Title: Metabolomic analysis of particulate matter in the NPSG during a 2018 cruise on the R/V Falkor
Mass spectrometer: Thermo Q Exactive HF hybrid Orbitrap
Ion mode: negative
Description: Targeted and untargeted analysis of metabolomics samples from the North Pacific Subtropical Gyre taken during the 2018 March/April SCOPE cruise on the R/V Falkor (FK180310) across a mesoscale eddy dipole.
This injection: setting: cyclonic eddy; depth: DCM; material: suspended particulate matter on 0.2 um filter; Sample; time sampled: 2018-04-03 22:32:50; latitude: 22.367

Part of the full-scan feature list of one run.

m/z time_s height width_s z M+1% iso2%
153.091 363 8.3e4 4 - - -
82.029 364 5.1e5 7 - - -
82.040 364 4.1e5 8 - - -
65.013 364 3.6e5 7 - - -
107.024 364 2.9e5 4 - - -
138.066 364 2.8e5 6 - - -
122.035 364 2.2e5 5 - - -
124.051 364 2.1e5 6 - - -
108.056 364 1.2e5 26 - - -
137.035 364 9.6e4 6 - - -
80.011 365 1.5e5 41 - - -
199.133 365 1.3e5 6 - - -
125.994 365 1.2e5 28 - - -
151.039 365 1.1e5 10 - - -
200.173 365 1.1e5 12 - - -
60.967 365 3.4e5 6 - - -
168.004 365 1.9e5 69 - - -
95.979 367 3.9e5 247 - - -
61.010 367 1.9e5 35 - - -
122.966 367 7.3e4 6 - - -
60.870 367 5.6e5 5 - - -
61.027 367 2.9e5 6 - - -
433.244 367 1.2e5 18 - - -
275.150 368 1.9e5 65 - - -
126.986 369 2.3e5 14 - - -
203.082 370 2.6e5 17 - - -
150.055 370 1.1e5 12 - - -
95.983 370 1.0e5 13 - - -
375.166 370 9.7e4 9 - - -
361.187 370 9.2e4 5 - - -
130.040 371 5.7e5 5 - - -
171.067 371 5.1e5 5 - - -
118.040 371 4.9e5 5 - - -
114.935 371 4.5e5 17 - - -
157.050 371 3.8e5 5 - - -
183.066 371 1.2e5 13 - - -
291.109 372 1.0e5 15 - - -
122.060 372 9.7e4 10 - - -
255.087 372 9.2e4 13 - - -
349.151 372 8.2e4 6 - - -
60.869 373 4.3e5 10 - - -
60.974 373 1.8e5 33 - - -
260.122 373 1.3e5 9 - - -
189.040 373 1.1e5 22 - - -
185.045 373 1.0e5 16 - - -
169.086 373 8.9e4 12 - - -
61.005 374 1.1e5 15 - - -
169.050 374 8.9e4 6 - - -
79.956 375 1.4e5 21 - - -
336.328 375 1.0e5 7 - - -
229.072 375 1.0e5 17 - - -
215.165 375 1.0e5 11 - - -
220.179 375 8.6e4 9 - - -
137.035 376 1.2e5 9 - - -
389.183 376 1.1e5 32 - - -
149.046 376 9.3e4 9 - - -
100.039 376 9.3e4 6 - - -
299.113 377 1.0e5 9 - - -
60.960 377 1.0e5 10 - - -
129.038 377 8.7e4 12 - - -
214.081 377 8.4e4 7 - - -
61.017 377 4.3e5 6 - - -
76.990 377 1.2e5 16 - - -
138.019 377 8.6e4 6 - - -
136.039 378 3.6e5 16 - - -
393.213 378 1.3e5 17 - - -
111.019 378 1.2e5 25 - - -
129.055 379 5.0e5 273 - - -
257.140 379 1.4e5 50 - - -
120.056 380 5.2e5 5 - - -
130.040 380 4.9e5 5 - - -
105.045 380 4.8e5 5 - - -
131.035 380 4.3e5 4 - - -
148.051 380 3.9e5 7 - - -
92.024 380 3.9e5 12 - - -
186.078 380 3.2e5 5 - - -
122.035 380 2.4e5 10 - - -
198.078 380 2.2e5 5 - - -
133.051 380 1.9e5 7 - - -
93.008 380 1.6e5 12 - - -
108.019 380 1.4e5 11 - - -
125.035 380 1.3e5 14 - - -
133.040 380 1.2e5 6 - - -
202.073 380 1.1e5 7 - - -
80.916 382 1.6e5 88 - - -
60.978 382 1.3e5 30 - - -
213.113 383 1.0e5 8 - - -
239.140 383 8.8e4 5 - - -
103.039 384 1.4e5 139 - - -
105.935 384 8.0e4 28 - - -
161.081 385 6.0e5 277 - - -
83.049 385 1.5e5 107 - - -
301.129 385 1.2e5 17 - - -
189.113 385 1.1e5 13 - - -
305.160 385 8.6e4 8 - - -
349.151 385 8.4e4 7 - - -
321.156 386 1.2e5 47 - - -
200.173 386 9.7e4 13 - - -
116.927 387 2.4e5 33 - - -
111.044 388 1.5e5 54 - - -
242.078 388 3.9e5 16 - - -
60.957 388 2.4e5 7 - - -
61.023 388 1.4e5 7 - - -
122.967 388 9.6e4 12 - - -
122.060 388 7.5e4 9 - - -
61.002 389 4.2e5 6 - - -
307.140 390 3.0e5 124 - - -
60.977 390 1.5e5 34 - - -
206.075 390 1.2e5 22 - - -
194.905 390 1.1e5 23 - - -
124.998 390 1.1e5 23 - - -
145.086 390 8.7e4 7 - - -
405.213 392 1.3e5 22 - - -
60.974 393 1.8e5 31 - - -
290.133 393 1.1e5 15 - - -
99.044 395 3.3e5 66 - - -
329.161 395 1.5e5 24 - - -
231.124 395 1.2e5 12 - - -
136.051 397 5.7e5 5 - - -
82.029 397 5.5e5 5 - - -
68.013 397 5.3e5 6 - - -
65.997 397 5.0e5 8 - - -
92.024 397 5.0e5 5 - - -
148.051 397 4.6e5 5 - - -
82.040 397 4.6e5 11 - - -
65.013 397 4.4e5 6 - - -
81.045 397 4.4e5 5 - - -
163.062 397 4.0e5 5 - - -
171.067 397 4.0e5 10 - - -
121.051 397 3.7e5 6 - - -
130.040 397 3.7e5 8 - - -
123.055 397 3.5e5 5 - - -
105.045 397 3.4e5 10 - - -
133.051 397 2.9e5 8 - - -
110.035 397 2.7e5 12 - - -
131.035 397 2.7e5 8 - - -
107.024 397 2.7e5 4 - - -
122.035 397 2.4e5 11 - - -
186.078 397 2.3e5 21 - - -
124.051 397 2.3e5 8 - - -
114.019 397 2.3e5 9 - - -
162.066 397 2.2e5 7 - - -
147.066 397 2.1e5 7 - - -
95.024 397 2.1e5 6 - - -
93.008 397 1.7e5 10 - - -
144.056 397 1.3e5 7 - - -
172.062 397 1.3e5 6 - - -
117.055 397 1.2e5 92 - - -
100.039 397 1.1e5 11 - - -
166.050 397 1.0e5 17 - - -
111.055 398 3.1e5 6 - - -
60.957 398 3.0e5 35 - - -
189.040 398 9.6e4 13 - - -
66.009 399 3.5e5 6 - - -
108.019 399 2.5e5 7 - - -
99.019 399 2.2e5 4 - - -
137.035 399 1.4e5 20 - - -
136.012 399 1.3e5 12 - - -
160.097 399 1.2e5 12 - - -
317.125 399 7.4e4 8 - - -
172.023 399 4.7e5 20 - - -
323.074 399 2.2e5 9 - - -
61.005 399 1.2e5 6 - - -
301.166 399 1.0e5 5 - - -
153.091 399 9.4e4 8 - - -
114.935 400 4.5e5 28 - - -
273.098 400 3.5e5 40 - - -
169.086 400 1.1e5 32 - - -
212.016 401 1.3e5 21 - - -
365.182 401 1.0e5 12 - - -
261.135 402 1.2e5 16 - - -
259.082 402 1.1e5 8 - - -
285.135 402 7.9e4 7 - - -
61.001 403 6.0e5 5 - - -
82.029 403 5.8e5 4 - - -
107.024 403 2.0e5 13 - - -
175.021 403 1.3e5 10 - - -
227.092 403 1.0e5 7 - - -
187.061 404 2.4e5 40 - - -
151.039 404 1.7e5 18 - - -
331.140 404 1.1e5 10 - - -
321.156 404 8.5e4 6 - - -
60.957 405 2.1e5 8 - - -
80.011 405 1.8e5 39 - - -
301.092 405 1.2e5 11 - - -
243.160 405 1.0e5 16 - - -
60.869 406 5.1e5 16 - - -
102.055 406 1.1e5 26 - - -
336.327 406 9.3e4 7 - - -
359.172 406 8.5e4 8 - - -
61.027 407 2.5e5 24 - - -
61.009 407 1.6e5 16 - - -
190.022 407 1.6e5 20 - - -
199.134 407 8.1e4 12 - - -
227.318 408 1.8e5 16 - - -
84.008 408 1.4e5 21 - - -
166.050 408 9.5e4 4 - - -
361.187 408 7.5e4 7 - - -
65.997 409 2.1e5 10 - - -
157.015 409 1.2e5 49 - - -
216.095 409 9.7e4 8 - - -
117.091 409 9.3e4 11 - - -
393.213 410 1.0e5 8 - - -
134.960 410 9.8e4 7 - - -
319.140 410 1.4e5 32 - - -
349.187 410 1.1e5 12 - - -
173.082 411 2.4e5 68 - - -
261.098 411 1.7e5 151 - - -
106.980 411 1.1e5 13 - - -
215.129 411 8.0e4 6 - - -
263.114 412 3.5e5 66 - - -
301.129 412 9.6e4 16 - - -
60.967 413 4.8e5 10 - - -
233.103 413 4.4e5 149 - - -
154.946 413 3.6e5 16 - - -
143.070 413 3.5e5 95 - - -
189.077 413 2.4e5 75 - - -
373.187 413 1.3e5 13 - - -
255.087 413 9.9e4 14 - - -
135.944 414 3.0e5 192 - - -
140.965 414 1.5e5 17 - - -
166.050 414 1.3e5 16 - - -
285.135 414 8.5e4 12 - - -
61.027 415 2.8e5 11 - - -
189.040 415 1.2e5 20 - - -
93.008 415 1.1e5 16 - - -
283.119 416 1.0e5 5 - - -
100.039 416 7.7e4 8 - - -
151.025 417 6.7e5 16 - - -
123.901 417 1.7e5 50 - - -
105.935 417 1.2e5 7 - - -
63.999 417 1.2e5 7 - - -
127.075 417 1.0e5 16 - - -
166.054 418 6.8e5 464 - - -
249.098 418 1.9e5 20 - - -
247.082 418 1.6e5 38 - - -
84.008 418 1.4e5 27 - - -
331.177 418 1.3e5 7 - - -
317.124 418 9.2e4 6 - - -
125.899 418 7.2e4 8 - - -
331.140 419 1.4e5 12 - - -
60.974 419 1.3e5 15 - - -
194.905 419 1.2e5 25 - - -
161.045 420 4.5e5 84 - - -
165.019 420 2.1e5 18 - - -
245.139 420 1.3e5 26 - - -
293.125 420 1.2e5 29 - - -
191.056 420 1.2e5 16 - - -
199.133 420 8.8e4 6 - - -
227.321 421 1.9e5 44 - - -
203.056 421 1.6e5 51 - - -
71.013 422 1.6e5 9 - - -
124.998 422 1.2e5 28 - - -
97.065 423 2.3e5 10 - - -
124.121 423 2.7e5 12 - - -
152.995 423 9.5e4 8 - - -
114.935 424 4.8e5 21 - - -
116.071 424 2.5e5 16 - - -
261.134 424 1.4e5 7 - - -
389.182 424 1.2e5 20 - - -
277.165 424 1.0e5 7 - - -
60.870 425 4.6e5 15 - - -
76.990 426 1.6e5 71 - - -
331.177 426 1.1e5 5 - - -
111.019 427 8.0e4 6 - - -
61.027 429 2.7e5 17 - - -
171.067 430 3.4e5 7 - - -
162.066 430 1.8e5 21 - - -
138.022 430 1.7e5 21 - - -
60.978 430 1.7e5 27 - - -
117.055 430 1.3e5 14 - - -
118.040 431 3.5e5 19 - - -
144.056 431 1.8e5 28 - - -
198.078 431 1.3e5 12 - - -
111.044 432 1.3e5 10 - - -
213.073 433 1.2e5 11 - - -
61.036 434 2.7e5 47 - - -
121.028 434 1.6e5 55 - - -
92.024 435 6.8e5 4 - - -
82.029 435 5.7e5 7 - - -
105.045 435 4.6e5 8 - - -
134.035 435 4.5e5 5 - - -
120.056 435 4.4e5 13 - - -
130.040 435 4.3e5 7 - - -
110.035 435 4.2e5 9 - - -
169.849 435 3.9e5 36 - - -
136.051 435 3.7e5 19 - - -
122.035 435 3.5e5 12 - - -
131.035 435 2.8e5 4 - - -
93.008 435 1.9e5 10 - - -
125.035 435 1.8e5 6 - - -
186.078 437 2.0e5 22 - - -
61.009 437 1.8e5 33 - - -
304.680 437 1.4e5 12 - - -
171.847 437 1.1e5 11 - - -
392.820 438 5.5e5 12 - - -
178.843 438 2.6e5 40 - - -
153.066 438 1.7e5 16 - - -
83.049 438 1.4e5 20 - - -
63.999 438 1.4e5 9 - - -
68.013 439 6.1e5 7 - - -
155.001 439 5.8e5 16 - - -
81.045 439 3.7e5 11 - - -
133.051 439 2.8e5 8 - - -
124.051 439 2.5e5 11 - - -
60.957 440 2.7e5 16 - - -
61.005 440 1.9e5 12 - - -
60.979 440 1.9e5 6 - - -
121.040 440 1.3e5 8 - - -
302.682 440 1.3e5 21 - - -
390.822 441 3.3e5 37 - - -
347.171 441 1.5e5 11 - - -
75.993 442 1.5e5 39 - - -
305.124 444 1.7e5 8 - - -
80.929 444 1.4e5 31 - - -
218.896 444 1.3e5 57 - - -
61.027 445 3.0e5 16 - - -
114.055 445 2.5e5 22 - - -
111.019 445 9.7e4 10 - - -
227.319 446 2.4e5 26 - - -
80.902 446 1.5e5 23 - - -
78.905 446 1.2e5 15 - - -
138.022 446 1.1e5 6 - - -
330.862 447 5.4e5 31 - - -
114.935 447 4.3e5 66 - - -
111.055 447 3.0e5 5 - - -
107.024 447 2.8e5 6 - - -
335.172 448 1.6e5 7 - - -
282.085 448 1.6e5 14 - - -
304.681 448 1.6e5 23 - - -
253.884 448 1.6e5 14 - - -
226.761 448 1.5e5 16 - - -
180.841 449 2.6e5 33 - - -
227.129 449 1.2e5 10 - - -
78.931 449 1.4e5 18 - - -
101.034 450 1.3e5 40 - - -
394.818 450 1.2e5 33 - - -
299.685 451 4.1e5 40 - - -
149.994 451 1.8e5 8 - - -
80.011 451 1.7e5 12 - - -
136.076 452 1.9e5 6 - - -
375.869 452 1.9e5 22 - - -
96.911 453 4.1e5 21 - - -
163.062 453 2.0e5 6 - - -
75.993 453 1.7e5 10 - - -
84.008 453 1.5e5 7 - - -
137.940 453 1.2e5 7 - - -
74.024 453 1.1e5 8 - - -
332.860 454 5.9e5 41 - - -
60.957 454 2.6e5 17 - - -
83.049 454 1.5e5 9 - - -
436.833 454 1.3e5 21 - - -
60.975 455 1.6e5 18 - - -
101.023 456 1.5e5 29 - - -
265.737 457 5.1e5 46 - - -
284.733 457 2.0e5 42 - - -
307.678 457 2.0e5 36 - - -
200.823 457 1.2e5 6 - - -
261.742 458 1.9e5 40 - - -
286.731 458 1.3e5 44 - - -
275.150 458 1.1e5 9 - - -
373.872 458 9.6e4 6 - - -
199.097 458 9.5e4 12 - - -
180.066 460 2.8e5 16 - - -
253.884 460 2.0e5 6 - - -
255.882 460 1.8e5 41 - - -
61.017 461 5.8e5 18 - - -
90.970 461 5.0e5 92 - - -
167.851 461 2.9e5 42 - - -
98.024 461 1.7e5 16 - - -
302.682 461 1.7e5 15 - - -
119.034 461 1.3e5 46 - - -
61.009 462 1.7e5 23 - - -
256.879 462 1.2e5 10 - - -
261.098 462 1.1e5 10 - - -
227.321 463 2.8e5 24 - - -
268.732 463 2.2e5 25 - - -
275.114 463 1.9e5 19 - - -
111.055 463 1.7e5 19 - - -
247.082 463 1.3e5 20 - - -
141.922 463 1.1e5 6 - - -
61.017 464 5.5e5 4 - - -
317.161 464 2.2e5 32 - - -
357.859 464 1.8e5 30 - - -
138.066 464 1.7e5 15 - - -
147.066 464 1.6e5 9 - - -
271.119 464 1.4e5 21 - - -
107.024 464 1.3e5 8 - - -
171.138 464 1.2e5 30 - - -
149.046 464 1.0e5 8 - - -
307.141 464 9.9e4 7 - - -
231.124 464 9.5e4 8 - - -
129.091 465 1.7e5 40 - - -
75.993 465 1.4e5 9 - - -
80.902 465 1.1e5 6 - - -
68.013 466 2.9e5 10 - - -
220.767 466 2.9e5 39 - - -
291.145 466 1.5e5 65 - - -
206.075 466 1.3e5 40 - - -
217.072 466 1.1e5 12 - - -
